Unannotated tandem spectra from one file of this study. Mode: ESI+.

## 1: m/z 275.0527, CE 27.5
strong (>30%): 275.0524
medium (5-30%): 55.7535 56.4444 62.3020 70.6314 74.0597 80.8001 87.6377 89.7768 91.6731 112.6406 150.6982 180.6836 232.0449

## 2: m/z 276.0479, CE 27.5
strong (>30%): 276.0482
medium (5-30%): 70.0658
weak (<5%): 60.9460 72.0813 74.0538 75.9867 104.9549 134.1687 204.1825

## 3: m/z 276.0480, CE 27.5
strong (>30%): 276.0477
medium (5-30%): 51.9119 59.3839 66.5904 99.8242
weak (<5%): 77.6168

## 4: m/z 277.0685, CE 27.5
strong (>30%): 119.0191 143.0191 157.0348 161.0296 173.0293 185.0293
medium (5-30%): 101.0089 155.0194 175.0455 187.0452 191.7838 197.0305 199.0463 203.0385 217.0971

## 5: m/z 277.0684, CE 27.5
strong (>30%): 161.0294 277.0691
medium (5-30%): 115.0315 119.0188 143.0183 157.0345 173.0299 175.0447 203.0400

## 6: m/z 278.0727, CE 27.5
strong (>30%): 107.0166 137.0268
medium (5-30%): 78.9856 278.0721
weak (<5%): 136.0619

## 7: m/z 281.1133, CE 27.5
strong (>30%): 72.0816 120.0811
medium (5-30%): 281.1133
weak (<5%): 55.0552 103.0549 136.0759 165.0548 182.0813

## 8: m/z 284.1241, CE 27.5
strong (>30%): 119.0607 152.0568 165.0659 284.1241
medium (5-30%): 149.0709 150.0551 183.0764
weak (<5%): 102.0554 135.0555 147.0553

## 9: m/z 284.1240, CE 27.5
strong (>30%): 152.0568 165.0658
medium (5-30%): 119.0606 150.0550 183.0763 284.1239
weak (<5%): 87.0448 147.0552 149.0711

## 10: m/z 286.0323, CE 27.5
strong (>30%): 98.1355 175.8705 191.7842 286.0324

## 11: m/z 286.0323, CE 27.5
strong (>30%): 286.0344
medium (5-30%): 95.9680 130.1560 169.0034 181.8665

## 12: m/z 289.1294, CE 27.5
strong (>30%): 60.0565 102.0667 146.0601 188.0706 215.0703 243.0649 289.1279
medium (5-30%): 76.0513 130.0650 144.0808 149.0234 159.0919 170.0600 184.0871 214.1068 230.0922 247.1191 271.0600

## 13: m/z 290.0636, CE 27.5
strong (>30%): 290.0635
weak (<5%): 53.7966 55.9562 67.6355 69.2523 71.7764

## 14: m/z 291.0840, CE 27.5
strong (>30%): 291.0847
medium (5-30%): 85.0292 86.0971 102.0556 116.0708 129.0659 143.0189 161.0293 171.0771 173.0307 213.9793 215.9964 241.9749
weak (<5%): 118.1034

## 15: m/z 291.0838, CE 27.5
strong (>30%): 291.0838
medium (5-30%): 78.0620 79.8754 85.0290 112.0762

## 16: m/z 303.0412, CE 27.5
strong (>30%): 261.0305 262.0317
medium (5-30%): 219.0204 243.0195 256.9662 274.9763 279.9819
weak (<5%): 98.9760 116.9862 238.9556 244.0208 280.0094

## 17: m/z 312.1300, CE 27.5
strong (>30%): 150.0775
medium (5-30%): 312.1301

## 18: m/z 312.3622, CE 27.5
strong (>30%): 312.3623
medium (5-30%): 60.0817
weak (<5%): 57.0709 71.0863 85.1021

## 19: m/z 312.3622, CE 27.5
strong (>30%): 312.3623
medium (5-30%): 60.0817
weak (<5%): 57.0708 71.0864 85.1018

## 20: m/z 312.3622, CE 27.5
strong (>30%): 312.3622
medium (5-30%): 60.0817
weak (<5%): 57.0706 71.0862

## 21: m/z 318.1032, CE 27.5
strong (>30%): 277.0767 295.0872
medium (5-30%): 119.0191 133.0346 143.0189 157.0346 161.0294 175.0451 185.0294 187.0452 199.0450 203.0400 217.0558 259.0666
weak (<5%): 109.0289 145.0348 201.0606 245.0504

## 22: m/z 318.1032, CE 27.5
strong (>30%): 277.0767 295.0872
medium (5-30%): 119.0191 133.0346 143.0189 157.0346 161.0294 175.0451 185.0294 187.0452 199.0450 203.0400 217.0558 259.0666
weak (<5%): 109.0289 145.0348 201.0606 245.0504

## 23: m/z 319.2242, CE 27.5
strong (>30%): 319.2242
weak (<5%): 60.0452 141.9444 150.8125 253.0044 271.2821

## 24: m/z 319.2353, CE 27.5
strong (>30%): 319.2359
weak (<5%): 302.2494

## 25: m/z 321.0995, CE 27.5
strong (>30%): 292.0966 321.0986
medium (5-30%): 275.0941 278.0812 304.0967 306.0756
weak (<5%): 81.0340 177.0547 291.0880 319.0797

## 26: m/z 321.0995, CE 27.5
strong (>30%): 292.0966 321.0982
medium (5-30%): 278.0806 304.0970 306.0752
weak (<5%): 81.0703 275.0929 306.0450 307.0846 318.0753 319.0795

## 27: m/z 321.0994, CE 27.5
strong (>30%): 292.0966 321.0981
medium (5-30%): 278.0808 304.0968 306.0757
weak (<5%): 81.0340 81.0706 109.0286 145.0284 177.0546 275.0938 307.0820 318.0747 319.0789

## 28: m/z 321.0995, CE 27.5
strong (>30%): 292.0964 321.0981
medium (5-30%): 278.0819 304.0972 306.0759
weak (<5%): 81.0343 95.0858 145.0286 177.0544 275.0931 291.0900 293.1013 307.0838 318.0766 319.0805

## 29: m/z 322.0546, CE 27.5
strong (>30%): 322.0551
medium (5-30%): 190.0133
weak (<5%): 50.0794 50.9767 70.0661 144.1394 258.1556

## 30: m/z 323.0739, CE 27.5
strong (>30%): 323.0740
medium (5-30%): 156.0361 228.0570
weak (<5%): 68.9398 94.9300 131.0022 149.0122 161.0293 237.0629

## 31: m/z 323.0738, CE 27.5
strong (>30%): 323.0738
medium (5-30%): 98.9757 156.0358 228.0576 277.0080
weak (<5%): 60.9988 74.0743 143.0187 149.0125 161.0294 184.8265 187.8994 191.0377 237.0625 258.9973 263.0649 292.6951

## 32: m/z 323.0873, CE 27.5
strong (>30%): 146.0601
medium (5-30%): 84.0815 123.0555 185.0419
weak (<5%): 70.0659 85.0290 161.0203 180.0767

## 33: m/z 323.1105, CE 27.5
strong (>30%): 308.0871
medium (5-30%): 161.0597 231.0803 259.0752 260.0836 263.1080 276.0775 279.0888 291.1018 294.1125 295.1062 307.0831
weak (<5%): 248.0817 321.0835

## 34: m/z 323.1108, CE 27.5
strong (>30%): 308.0871 323.1106
weak (<5%): 307.0834

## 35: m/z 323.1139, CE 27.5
strong (>30%): 294.1129 308.0874
medium (5-30%): 137.0597 161.0595 199.0755 203.0859 231.0808 259.0755 263.1067 276.0781 279.0878 280.0986 291.1023 295.1053 306.1121 307.0838
weak (<5%): 293.0969 321.0855

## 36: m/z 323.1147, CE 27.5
strong (>30%): 279.0884 294.1126 308.0882
medium (5-30%): 280.0964 295.1061 306.1122 307.0838 321.0854
weak (<5%): 181.1057 230.1508 277.1089 293.1009 305.1930 320.0913

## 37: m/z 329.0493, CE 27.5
strong (>30%): 329.0491
medium (5-30%): 243.0372 297.0228
weak (<5%): 173.0822

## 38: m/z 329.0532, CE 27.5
strong (>30%): 329.0538
medium (5-30%): 70.0662 75.0650 78.0553 85.0291 86.0972 136.0757

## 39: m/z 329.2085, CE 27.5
strong (>30%): 329.2086
weak (<5%): 92.7613 106.0216 210.4664 228.6512

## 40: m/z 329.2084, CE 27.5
strong (>30%): 329.2087
weak (<5%): 115.8483 141.9874 150.9688 158.0120 174.0066 288.0756 309.3800

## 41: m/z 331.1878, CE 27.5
strong (>30%): 331.1880
medium (5-30%): 226.1120
weak (<5%): 96.9472 97.1013 106.9837 126.9145 135.9018 218.9691 244.1222 260.2144

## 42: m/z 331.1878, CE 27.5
strong (>30%): 331.1881
weak (<5%): 60.9171 65.9197 85.9641 247.7479 255.0266 268.1283

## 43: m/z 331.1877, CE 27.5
strong (>30%): 331.1879
weak (<5%): 54.0527 67.0556 244.8348 246.8925 253.1187 311.7720

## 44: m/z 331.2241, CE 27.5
strong (>30%): 331.2241
weak (<5%): 136.9070 219.1531 222.3029

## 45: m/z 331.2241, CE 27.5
strong (>30%): 331.2243

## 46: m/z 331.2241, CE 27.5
strong (>30%): 331.2245
weak (<5%): 119.0862 196.1731 196.1920

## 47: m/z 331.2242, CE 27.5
strong (>30%): 331.2245
weak (<5%): 114.1374 151.8338 201.2298

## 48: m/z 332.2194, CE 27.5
strong (>30%): 332.2202
medium (5-30%): 143.1067
weak (<5%): 63.8834 203.9728 234.8436 243.9958 281.1773 318.6927

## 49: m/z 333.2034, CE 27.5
strong (>30%): 333.2029
weak (<5%): 56.9955 111.9778 121.1025 202.2466 305.8304 316.2627

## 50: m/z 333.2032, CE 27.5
strong (>30%): 333.2033
weak (<5%): 73.9202 80.0449 81.0705 143.0203 144.0474 213.9515 225.0056 257.2656

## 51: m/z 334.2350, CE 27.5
strong (>30%): 334.2374
weak (<5%): 86.0607 88.0764 180.1004 242.2488 281.2348 286.2746

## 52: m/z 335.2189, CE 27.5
strong (>30%): 335.2184
weak (<5%): 51.0385 56.0114 83.9803 95.0859 120.1059 142.1046 161.0389 176.1254 177.9809 212.7503 309.3500

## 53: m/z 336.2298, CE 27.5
strong (>30%): 292.0963 320.0920 321.0989 336.2291
medium (5-30%): 306.0760
weak (<5%): 67.0552 82.9570 95.0857 149.1913 245.8184

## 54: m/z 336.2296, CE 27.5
strong (>30%): 292.0964 320.0921 321.0994 336.2294
medium (5-30%): 304.0993
weak (<5%): 95.0858 154.9583 259.1396

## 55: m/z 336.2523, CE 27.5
strong (>30%): 292.0965 320.0918 321.0996 336.2508
medium (5-30%): 62.0610 304.0948 306.0760 318.2417
weak (<5%): 67.0551 79.0546 81.0705 93.0705 95.0859 107.0861 119.0858 145.1009 185.1327 280.2286

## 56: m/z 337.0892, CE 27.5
strong (>30%): 337.0890
medium (5-30%): 133.0343 157.0341 175.0444 205.0815 277.0752 295.0872
weak (<5%): 143.0189 145.0340 151.0457 155.0175 161.0296 185.0291 187.0441 201.0625 211.0458 217.0188 250.9191

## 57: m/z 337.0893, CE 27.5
strong (>30%): 337.0891
weak (<5%): 82.9429 85.0289 94.0424 98.9757 131.0021 149.0115 166.2128 178.0507 205.0814 219.0181 237.0275 290.1616 295.0656

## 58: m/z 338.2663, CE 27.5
strong (>30%): 338.2662
weak (<5%): 62.0609 95.0866 182.1539 276.2310 278.2473 294.1118 295.2742 304.2259 308.0934 321.2535 322.1079 323.1136 334.1274

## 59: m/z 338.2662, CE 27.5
strong (>30%): 338.2666
weak (<5%): 68.0128 69.0908 94.0974 181.1477 240.1954 263.2625

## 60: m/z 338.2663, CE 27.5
strong (>30%): 338.2663
weak (<5%): 172.0743 196.1179 262.1522

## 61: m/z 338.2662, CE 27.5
strong (>30%): 338.2663
weak (<5%): 239.9580 279.9807 284.2440

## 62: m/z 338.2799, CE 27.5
strong (>30%): 124.1121 128.1435 321.2539
medium (5-30%): 67.0551 69.0706 81.0706 83.0863 93.0708 95.0862 107.0859 109.1014 125.0965 135.1170 153.1275 170.1180 171.1491 278.2477 295.2748

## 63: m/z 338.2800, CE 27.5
strong (>30%): 278.2481 295.2746 304.2274 321.2538
medium (5-30%): 67.0550 69.0708 81.0704 93.0704 95.0860 107.0859 109.1017 121.1012 182.1542 209.1651 276.2311 320.2583 322.1061
weak (<5%): 135.1172

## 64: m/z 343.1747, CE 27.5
strong (>30%): 69.0707 81.0706 83.0499 97.0652 105.0703 109.0652 121.0652 125.0599 137.0597 145.1013 163.1117 173.0960 187.1118 191.1069 205.1225 215.1067 233.1171 343.1735

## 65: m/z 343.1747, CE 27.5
strong (>30%): 69.0707 81.0706 83.0499 97.0652 105.0703 109.0652 121.0652 125.0599 137.0597 145.1013 163.1117 173.0960 187.1118 191.1069 205.1225 215.1067 233.1171 343.1735

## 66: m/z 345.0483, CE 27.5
strong (>30%): 202.8908 284.8362 345.0483
medium (5-30%): 84.0233 85.1179 94.9302 171.0614 172.0576 173.0408 188.0400 199.0558 215.0627 231.0726 234.7381 285.0572 302.0823 302.8469 328.0625

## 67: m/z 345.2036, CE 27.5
strong (>30%): 345.2036
weak (<5%): 55.0551 65.9260 95.0862 97.9432 109.1018 121.9669 227.2497 235.1303 254.9722

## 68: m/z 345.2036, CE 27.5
strong (>30%): 345.2036
weak (<5%): 55.0551 65.9260 95.0862 97.9432 109.1018 121.9669 227.2497 235.1303 254.9722

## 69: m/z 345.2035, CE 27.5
strong (>30%): 345.2035
weak (<5%): 53.0270 72.0965 136.9402 268.2591 310.7317 333.3721

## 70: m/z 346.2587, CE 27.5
strong (>30%): 60.0453 346.2587
medium (5-30%): 160.1334
weak (<5%): 125.0963 196.1330 211.1332

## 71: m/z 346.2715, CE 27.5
strong (>30%): 346.2715
weak (<5%): 101.9842 141.8557

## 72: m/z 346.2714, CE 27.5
strong (>30%): 346.2717
weak (<5%): 275.2618 307.9390 331.1742

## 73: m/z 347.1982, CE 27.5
strong (>30%): 347.1950
medium (5-30%): 66.0219 81.0710 136.8614 194.9789

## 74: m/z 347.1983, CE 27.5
strong (>30%): 347.1971
medium (5-30%): 67.0548 79.0557 81.0706 95.0860 107.0864 109.1015 319.0969

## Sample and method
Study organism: Astragalus membranaceus
Instrument: Q Exactive
Project: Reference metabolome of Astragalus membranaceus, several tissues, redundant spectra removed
